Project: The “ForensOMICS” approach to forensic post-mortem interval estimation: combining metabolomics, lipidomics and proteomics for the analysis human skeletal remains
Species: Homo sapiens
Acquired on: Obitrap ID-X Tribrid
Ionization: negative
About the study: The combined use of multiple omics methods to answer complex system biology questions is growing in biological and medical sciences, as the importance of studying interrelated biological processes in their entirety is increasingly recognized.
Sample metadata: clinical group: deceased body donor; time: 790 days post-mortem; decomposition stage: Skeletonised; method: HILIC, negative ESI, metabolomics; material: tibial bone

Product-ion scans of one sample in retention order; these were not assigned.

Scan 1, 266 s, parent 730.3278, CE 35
Peak m/z  Relative
===================
100.934   49
158.975   65
164.170   32
462.289   62
489.359   31
552.333   45
565.797   33
594.385   54
621.383   31
684.437   100

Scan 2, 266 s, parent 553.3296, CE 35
Peak m/z  Relative
===================
74.013    41
100.933   54
112.892   52
115.029   46
158.975   100

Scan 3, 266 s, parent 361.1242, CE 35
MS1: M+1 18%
Peak m/z  Relative
===================
61.988    100
80.881    8
171.000   7
180.906   6
193.817   7
211.234   10
248.908   9

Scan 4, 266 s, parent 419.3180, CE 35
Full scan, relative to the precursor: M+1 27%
Peak m/z  Relative
===================
89.024    100
148.956   59
173.817   22
202.142   24
220.892   22
273.002   25
357.282   36

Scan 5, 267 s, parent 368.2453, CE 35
Peak m/z  Relative
===================
63.938    16
80.871    14
183.050   25
199.044   30
224.076   63
242.987   16
268.066   28
273.874   17
296.097   66
324.092   100
342.662   16
348.917   17

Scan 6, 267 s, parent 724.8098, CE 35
Peak m/z  Relative
===================
99.034    44
112.986   49
181.186   54
217.148   50
233.217   61
248.900   100
316.887   73
384.874   52
639.360   52

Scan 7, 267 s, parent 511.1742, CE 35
Peak m/z  Relative
===================
74.882    23
102.956   65
143.863   24
153.129   24
191.168   27
238.931   45
315.062   29
333.072   100
465.172   50

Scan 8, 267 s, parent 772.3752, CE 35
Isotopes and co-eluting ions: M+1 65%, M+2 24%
Peak m/z  Relative
===================
96.059    19
100.933   82
114.129   22
115.920   23
119.833   20
122.912   21
157.034   26
158.975   69
240.173   31
320.336   37
462.285   67
594.383   100
626.110   40
718.739   37
726.481   67

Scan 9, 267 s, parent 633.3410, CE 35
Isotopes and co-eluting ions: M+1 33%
Peak m/z  Relative
===================
119.893   71
161.082   79
167.793   100
256.281   83
549.356   89

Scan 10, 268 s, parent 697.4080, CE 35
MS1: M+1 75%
Peak m/z  Relative
===================
136.122   65
137.008   74
161.138   76
183.125   82
239.102   68
431.339   100
466.750   79
600.026   78
602.113   87
602.167   87

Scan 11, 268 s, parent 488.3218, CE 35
Peak m/z  Relative
===================
196.886   85
338.112   87
411.852   100
416.669   88
456.386   91

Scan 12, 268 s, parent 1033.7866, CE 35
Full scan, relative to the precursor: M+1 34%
Peak m/z  Relative
===================
117.070   54
122.002   56
564.100   100
982.508   97

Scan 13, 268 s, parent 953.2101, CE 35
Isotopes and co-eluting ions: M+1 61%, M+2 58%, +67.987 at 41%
Peak m/z  Relative
===================
104.094   54
119.916   51
139.183   71
199.018   68
219.982   79
261.157   68
272.987   77
311.159   67
393.875   100
394.051   77
401.324   75
510.718   82
601.832   74
613.672   95
687.517   77

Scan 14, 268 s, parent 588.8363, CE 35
Peak m/z  Relative
===================
173.403   100
173.412   34
248.959   63
264.367   15
275.068   14
316.887   20
316.946   95
384.873   70
384.934   37
438.547   16
452.859   52
452.920   82
474.850   31
495.988   15
520.847   45
520.909   18
542.839   33
588.835   17

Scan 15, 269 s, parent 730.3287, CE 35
Peak m/z  Relative
===================
100.933   28
116.088   23
158.975   36
229.992   28
257.051   25
290.295   23
462.287   68
483.467   27
552.339   46
557.412   26
594.384   51
646.434   25
684.437   100

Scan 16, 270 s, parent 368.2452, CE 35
Peak m/z  Relative
===================
120.960   15
174.792   17
183.050   23
185.877   19
199.044   24
224.076   61
226.019   16
251.998   20
267.870   16
268.067   20
296.097   70
324.092   100
330.136   17

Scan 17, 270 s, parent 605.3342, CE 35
Peak m/z  Relative
===================
100.933   100
112.985   22
115.920   51
158.975   70
230.147   17
268.749   18
331.041   19
333.950   17

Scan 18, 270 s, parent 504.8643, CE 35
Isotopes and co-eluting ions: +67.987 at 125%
Peak m/z  Relative
===================
93.024    49
95.032    50
105.058   46
124.131   53
139.155   53
143.060   54
164.926   100
232.922   63
251.301   51
281.085   45
368.896   61
442.197   60

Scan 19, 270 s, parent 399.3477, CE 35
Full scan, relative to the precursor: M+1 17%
Peak m/z  Relative
===================
72.086    9
157.958   8
165.853   8
166.915   8
298.965   9
364.790   8
399.347   100

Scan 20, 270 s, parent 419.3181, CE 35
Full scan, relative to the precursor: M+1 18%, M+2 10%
Peak m/z  Relative
===================
67.066    25
89.024    100
119.049   24
148.956   55
167.930   22
180.088   21
227.965   23
357.282   40
375.272   21
379.380   22

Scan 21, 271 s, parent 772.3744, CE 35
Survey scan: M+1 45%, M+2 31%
Peak m/z  Relative
===================
100.933   87
109.954   24
115.920   31
118.837   29
141.837   31
158.975   100
175.862   39
343.190   46
462.285   64
564.669   41
594.382   63
726.478   85

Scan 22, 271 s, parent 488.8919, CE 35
Peak m/z  Relative
===================
74.091    55
102.917   46
125.022   56
135.825   53
148.956   100
216.944   61
240.076   55
246.025   61
297.702   60
356.213   60
356.681   54
397.021   49

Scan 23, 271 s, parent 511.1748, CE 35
Peak m/z  Relative
===================
77.101    24
81.893    21
94.076    25
102.956   56
112.985   24
134.015   23
204.881   21
228.282   21
238.930   36
260.880   34
278.984   24
306.918   28
315.062   46
333.072   100
347.696   22
367.962   23
406.197   25
465.168   79

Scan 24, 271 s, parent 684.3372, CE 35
Peak m/z  Relative
===================
82.090    46
112.985   100
441.995   56
592.547   48
603.422   53

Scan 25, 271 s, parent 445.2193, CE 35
Peak m/z  Relative
===================
68.995    45
104.953   16
112.985   100
237.127   8
380.139   8
386.399   10

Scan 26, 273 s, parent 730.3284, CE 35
Peak m/z  Relative
===================
100.934   48
158.975   36
164.799   20
210.048   16
326.333   18
462.287   61
552.339   50
563.234   22
584.333   20
594.385   47
672.227   20
684.437   100

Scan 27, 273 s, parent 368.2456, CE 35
Peak m/z  Relative
===================
162.903   21
180.861   19
183.050   21
199.045   28
224.076   100
240.879   21
266.013   23
296.097   91
324.092   94
355.216   24

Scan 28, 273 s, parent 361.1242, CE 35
Peak m/z  Relative
===================
61.988    100
62.894    7
168.025   7
197.115   7

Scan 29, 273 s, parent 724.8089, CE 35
Peak m/z  Relative
===================
112.986   71
129.966   48
143.989   46
200.014   45
248.900   100
258.781   49
289.926   49
316.887   54
384.875   67
452.861   71
542.380   56

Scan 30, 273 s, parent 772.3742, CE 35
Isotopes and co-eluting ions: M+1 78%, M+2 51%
Peak m/z  Relative
===================
100.933   70
103.976   20
115.920   43
129.850   25
140.140   26
148.075   34
149.075   30
158.974   100
174.205   28
190.906   36
210.166   32
278.874   39
462.286   74
549.739   42
594.381   98
726.476   56

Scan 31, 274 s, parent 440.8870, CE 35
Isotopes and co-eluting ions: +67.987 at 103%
Peak m/z  Relative
===================
86.031    26
106.081   25
174.955   100
209.884   20
304.913   75
417.246   23
439.345   28

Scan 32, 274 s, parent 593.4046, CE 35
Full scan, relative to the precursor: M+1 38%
Peak m/z  Relative
===================
75.019    82
94.865    84
201.062   83
227.037   78
238.067   80
274.875   84
468.754   100
506.169   95

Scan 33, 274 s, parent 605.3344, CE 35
Peak m/z  Relative
===================
86.924    13
100.933   76
107.897   17
115.920   54
132.009   16
158.975   100
166.004   16
279.998   14
328.081   14
367.291   15
528.870   16
587.071   16

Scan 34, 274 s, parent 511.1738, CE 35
Peak m/z  Relative
===================
98.129    18
102.956   65
112.985   26
209.266   20
238.870   19
238.931   25
245.892   18
260.807   16
305.138   18
315.062   34
333.072   100
356.651   15
465.170   50

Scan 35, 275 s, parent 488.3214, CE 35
Peak m/z  Relative
===================
84.009    100
110.918   73
132.061   81
143.099   92
147.836   69
272.923   75

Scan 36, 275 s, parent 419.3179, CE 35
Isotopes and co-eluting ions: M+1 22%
Peak m/z  Relative
===================
68.978    30
89.024    100
99.879    36
101.054   31
148.956   64
167.097   32
351.404   35

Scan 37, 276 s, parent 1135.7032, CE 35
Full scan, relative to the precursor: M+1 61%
Peak m/z  Relative
===================
131.862   15
157.905   15
207.058   16
287.721   18
431.890   23
458.932   19
483.792   19
743.868   24
1135.701  100

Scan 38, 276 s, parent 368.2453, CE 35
Peak m/z  Relative
===================
85.989    11
141.920   12
159.166   13
199.045   21
224.076   39
226.017   12
267.980   11
268.065   13
296.097   53
324.092   100

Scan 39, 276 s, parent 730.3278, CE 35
Peak m/z  Relative
===================
100.933   55
115.920   39
122.954   25
158.976   43
298.864   22
338.685   26
339.050   29
359.028   31
462.289   83
506.236   26
552.340   100
594.387   37
684.438   76

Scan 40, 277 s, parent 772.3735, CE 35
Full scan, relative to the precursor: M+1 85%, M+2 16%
Peak m/z  Relative
===================
100.933   58
101.019   17
122.093   23
133.033   22
158.975   100
222.990   26
290.941   27
316.657   30
335.914   29
351.382   32
462.286   48
499.230   31
578.250   33
591.526   29
594.383   83
726.480   43
760.297   28
763.081   29

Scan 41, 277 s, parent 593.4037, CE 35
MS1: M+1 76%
Peak m/z  Relative
===================
94.902    88
110.013   93
225.994   100
269.857   80
493.535   93

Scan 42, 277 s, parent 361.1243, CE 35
Peak m/z  Relative
===================
61.988    100
63.326    5
75.042    7
75.821    6
76.013    6
81.835    7
85.279    6
132.656   7
173.404   38
229.492   5

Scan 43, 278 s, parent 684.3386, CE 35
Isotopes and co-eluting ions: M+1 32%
Peak m/z  Relative
===================
93.124    50
112.985   98
136.828   52
243.883   47
269.135   51
269.896   47
281.885   56
283.875   54
355.690   55
490.703   61
506.321   67
516.771   58
522.247   60
537.809   53
576.176   58
638.419   100

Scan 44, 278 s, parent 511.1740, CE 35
Peak m/z  Relative
===================
102.956   74
133.891   28
143.989   23
238.870   25
238.930   26
248.087   25
315.061   42
333.072   100
465.169   54
465.924   22
474.812   20

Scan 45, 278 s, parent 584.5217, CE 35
Peak m/z  Relative
===================
74.906    20
113.013   21
130.053   18
174.955   25
254.890   22
301.263   33
333.998   22
346.132   21
445.410   20
477.951   21
584.523   100

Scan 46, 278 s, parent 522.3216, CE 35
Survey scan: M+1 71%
Peak m/z  Relative
===================
94.972    90
101.905   77
364.916   100
377.306   90
400.860   99
491.663   82

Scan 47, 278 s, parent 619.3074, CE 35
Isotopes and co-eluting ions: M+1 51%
Peak m/z  Relative
===================
100.933   100
115.920   41
158.975   90
272.739   19
574.022   23

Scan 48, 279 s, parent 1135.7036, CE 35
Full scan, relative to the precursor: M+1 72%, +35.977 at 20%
Peak m/z  Relative
===================
112.130   28
158.856   34
449.802   42
486.389   37
652.298   40
822.574   39
842.265   39
1135.707  100

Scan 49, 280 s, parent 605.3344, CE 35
Peak m/z  Relative
===================
81.989    14
100.933   100
115.920   43
125.910   16
158.975   78
185.841   16
225.768   13
260.128   14
311.206   14
323.258   21
324.311   13
378.304   13
562.433   18

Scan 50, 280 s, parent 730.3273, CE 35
Peak m/z  Relative
===================
100.051   32
100.934   60
135.865   26
158.976   63
165.936   29
291.743   31
462.287   97
462.833   33
504.302   36
552.339   70
594.387   100
684.437   97

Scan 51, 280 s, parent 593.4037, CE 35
Peak m/z  Relative
===================
112.992   83
118.988   75
150.976   83
166.836   79
190.991   79
220.814   84
289.776   88
296.082   86
340.338   81
349.384   100
425.166   92

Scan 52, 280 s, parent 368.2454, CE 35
Peak m/z  Relative
===================
107.082   18
145.049   20
199.045   26
224.076   50
257.816   20
292.931   21
296.096   66
324.092   100

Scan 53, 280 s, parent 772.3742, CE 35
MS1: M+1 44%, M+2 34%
Peak m/z  Relative
===================
100.933   87
115.920   53
158.975   97
159.133   37
184.898   39
352.770   45
397.319   54
531.372   52
548.231   46
594.382   97
630.872   46
726.478   100
754.083   48

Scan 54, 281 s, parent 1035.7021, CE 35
Peak m/z  Relative
===================
122.068   64
313.950   95
353.875   83
451.112   85
451.231   92
585.283   94
927.395   96
991.880   100

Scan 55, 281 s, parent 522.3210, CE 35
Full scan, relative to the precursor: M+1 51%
Peak m/z  Relative
===================
110.893   82
112.985   100
188.937   89
264.903   76
384.198   81
391.136   79

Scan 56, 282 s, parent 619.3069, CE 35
Peak m/z  Relative
===================
79.918    39
100.933   39
136.082   42
145.192   42
158.975   100
176.129   43
190.113   37
243.052   39
278.914   55
307.376   47
415.080   46
510.509   40
544.579   53

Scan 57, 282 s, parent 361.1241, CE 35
Peak m/z  Relative
===================
61.988    100
63.699    8
80.478    8
104.760   8
106.636   8
109.953   7
161.494   7
173.402   23
173.411   25
203.684   8

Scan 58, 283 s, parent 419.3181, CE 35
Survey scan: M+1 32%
Peak m/z  Relative
===================
71.910    22
89.024    100
148.956   49
269.316   23
284.930   26
313.376   24
347.355   25
357.281   36
375.273   39
399.093   23
401.185   27
403.736   27

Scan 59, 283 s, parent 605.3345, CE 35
Peak m/z  Relative
===================
76.973    17
100.933   86
115.920   59
151.860   19
158.975   100
374.181   25
580.192   18

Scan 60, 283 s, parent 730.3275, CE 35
Peak m/z  Relative
===================
100.934   32
103.056   20
115.920   27
158.976   30
259.868   18
462.289   100
552.339   32
560.365   21
594.386   31
684.434   43

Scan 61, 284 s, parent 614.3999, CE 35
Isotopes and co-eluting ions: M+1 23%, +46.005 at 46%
Peak m/z  Relative
===================
119.125   78
122.151   100
150.087   76
160.896   71
310.286   74
368.357   96
487.226   81
547.090   88

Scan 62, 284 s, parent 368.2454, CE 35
Peak m/z  Relative
===================
106.147   13
124.090   14
125.844   12
178.843   14
181.034   15
183.050   20
192.236   15
224.076   48
268.066   27
293.152   16
296.097   67
324.092   100

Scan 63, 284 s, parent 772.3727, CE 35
Peak m/z  Relative
===================
100.933   91
101.895   21
115.920   56
124.917   24
157.146   29
158.975   95
201.806   28
295.298   28
333.090   32
340.373   36
346.661   31
352.037   37
434.983   32
449.508   37
462.284   100
563.699   33
594.380   66

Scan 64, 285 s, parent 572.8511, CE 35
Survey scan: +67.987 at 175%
Peak m/z  Relative
===================
73.952    49
88.894    50
93.060    54
126.072   59
132.065   50
164.926   100
164.933   51
174.955   64
183.206   49
193.906   53
220.264   47
312.120   54
368.891   50

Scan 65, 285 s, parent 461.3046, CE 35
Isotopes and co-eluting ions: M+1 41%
Peak m/z  Relative
===================
77.958    6
110.944   6
118.924   6
136.153   5
153.122   5
166.913   5
324.932   6
330.143   6
461.305   100

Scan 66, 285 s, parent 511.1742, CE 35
Peak m/z  Relative
===================
88.917    20
102.956   59
135.125   20
146.949   22
238.930   43
272.271   21
301.903   22
306.859   26
306.918   40
315.061   27
327.791   19
333.072   100
447.265   22
448.986   19
460.234   22
462.497   20
465.170   55
489.851   23

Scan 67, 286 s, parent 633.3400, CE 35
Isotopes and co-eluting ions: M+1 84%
Peak m/z  Relative
===================
146.000   79
178.015   79
249.197   76
379.968   77
465.458   77
515.609   100

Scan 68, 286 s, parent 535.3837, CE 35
Peak m/z  Relative
===================
84.007    66
89.024    100
125.938   60
135.119   59
200.068   59
219.870   67
243.870   70
329.375   66

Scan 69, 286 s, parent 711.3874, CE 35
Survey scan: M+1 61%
Peak m/z  Relative
===================
100.934   23
122.320   11
127.608   12
127.753   12
158.976   37
173.402   100
173.412   58
193.519   11
319.934   12

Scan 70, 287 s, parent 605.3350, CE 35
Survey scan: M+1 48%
Peak m/z  Relative
===================
78.922    12
100.933   88
108.937   12
115.920   45
127.008   12
158.975   100
196.013   13
210.139   16
222.903   13
269.834   14
279.847   13
497.558   13
499.854   13

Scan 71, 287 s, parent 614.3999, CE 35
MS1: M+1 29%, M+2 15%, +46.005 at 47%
Peak m/z  Relative
===================
79.125    14
85.871    15
92.834    12
109.811   14
125.514   14
173.401   64
173.411   100
195.520   13
231.594   17
350.620   16
383.809   16
419.616   13
436.571   18
503.442   13

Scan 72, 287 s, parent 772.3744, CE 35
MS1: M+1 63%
Peak m/z  Relative
===================
95.028    23
100.933   91
111.071   27
115.920   48
129.051   31
133.946   33
158.975   100
245.753   45
462.286   80
471.239   55
594.381   94
659.076   47

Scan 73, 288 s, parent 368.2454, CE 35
Peak m/z  Relative
===================
83.061    17
100.887   17
100.980   16
130.993   16
224.076   75
268.066   18
296.097   68
324.092   100

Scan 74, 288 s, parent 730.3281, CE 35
Peak m/z  Relative
===================
91.019    26
100.933   62
114.071   27
124.943   23
127.044   23
154.957   24
158.976   63
160.902   23
278.912   26
312.879   29
366.066   28
462.288   79
552.338   93
594.384   77
684.438   100
